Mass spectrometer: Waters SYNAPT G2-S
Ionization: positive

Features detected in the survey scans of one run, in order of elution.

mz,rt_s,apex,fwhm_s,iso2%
238.144,228,8.6e2,7,-
473.230,228,6.0e2,4,-
278.137,228,5.9e2,7,-
136.922,228,5.3e2,13,-
459.220,228,4.8e2,11,-
291.157,229,1.8e3,4,-
343.222,229,7.9e2,4,-
337.038,229,7.1e2,11,-
187.147,229,3.9e2,11,-
262.111,229,3.5e2,17,-
251.164,230,3.6e3,6,-
167.070,230,2.9e3,4,-
233.154,230,2.5e3,7,-
121.065,230,2.5e3,7,-
249.073,230,1.9e3,4,-
376.269,230,1.1e3,4,-
215.143,230,1.0e3,4,-
249.147,230,9.6e2,4,-
286.079,230,5.1e2,19,-
265.038,230,4.3e2,4,-
201.128,230,3.8e2,11,-
247.133,231,1.7e3,5,-
265.144,231,1.7e3,5,-
416.264,231,1.5e3,4,-
219.138,231,9.3e2,5,-
370.222,231,8.8e2,5,-
398.254,231,8.0e2,5,-
229.123,231,4.1e2,5,-
247.096,231,3.5e2,15,-
307.058,231,3.5e2,23,-
266.139,232,3.5e3,5,-
477.102,232,1.5e3,6,-
516.249,232,1.4e3,8,-
263.128,232,1.3e3,5,-
582.220,232,1.1e3,4,-
149.097,232,1.0e3,14,-
344.244,232,8.1e2,4,-
217.122,232,7.9e2,4,-
191.107,232,6.2e2,10,-
245.117,232,6.0e2,4,-
226.144,232,4.7e2,6,-
262.106,232,4.2e2,6,-
177.948,232,3.9e2,11,-
357.212,233,4.0e2,10,-
197.116,233,4.0e2,7,-
306.130,233,3.8e2,4,-
293.134,233,3.7e2,5,-
395.164,234,1.1e3,4,-
538.231,234,3.9e2,7,-
325.212,235,4.5e2,4,-
277.143,235,4.1e2,16,-
347.234,236,5.3e2,4,-
285.076,237,2.6e3,21,-
461.109,237,1.4e3,5,-
137.060,237,7.0e2,6,-
155.071,237,3.6e2,5,-
272.059,238,1.0e3,4,-
288.070,238,6.7e2,4,-
249.148,238,4.8e2,7,-
328.121,238,4.5e2,5,-
308.147,238,4.4e2,5,-
268.155,238,3.8e2,4,-
164.107,239,2.0e3,19,-
233.154,239,7.3e2,7,-
295.151,239,5.9e2,10,-
285.150,239,4.9e2,8,-
303.162,239,3.8e2,8,-
392.228,240,3.7e3,6,-
166.086,240,1.3e3,6,-
226.107,240,7.6e2,4,-
125.060,240,6.8e2,7,-
477.102,240,6.4e2,4,-
230.118,240,5.3e2,8,-
473.180,240,4.5e2,10,-
135.117,241,4.6e3,6,-
325.176,241,4.3e3,5,-
413.155,241,2.6e3,6,-
177.128,241,1.9e3,6,-
307.166,241,1.9e3,7,-
357.088,241,1.2e3,13,-
511.115,241,1.2e3,6,-
149.133,241,1.1e3,6,-
459.153,241,1.1e3,5,-
347.156,241,1.1e3,5,-
121.102,241,9.9e2,9,-
107.086,241,9.7e2,6,-
139.076,241,9.2e2,5,-
223.170,241,8.4e2,8,-
213.150,241,6.4e2,7,-
159.117,241,4.6e2,7,-
225.128,241,4.4e2,7,-
248.090,241,3.7e2,4,-
309.168,241,3.7e2,9,-
153.128,241,3.6e2,7,-
236.168,241,3.5e2,17,-
264.121,242,4.9e3,8,-
265.143,242,2.5e3,6,-
444.223,242,2.2e3,5,-
224.128,242,2.1e3,5,-
149.098,242,1.9e3,6,-
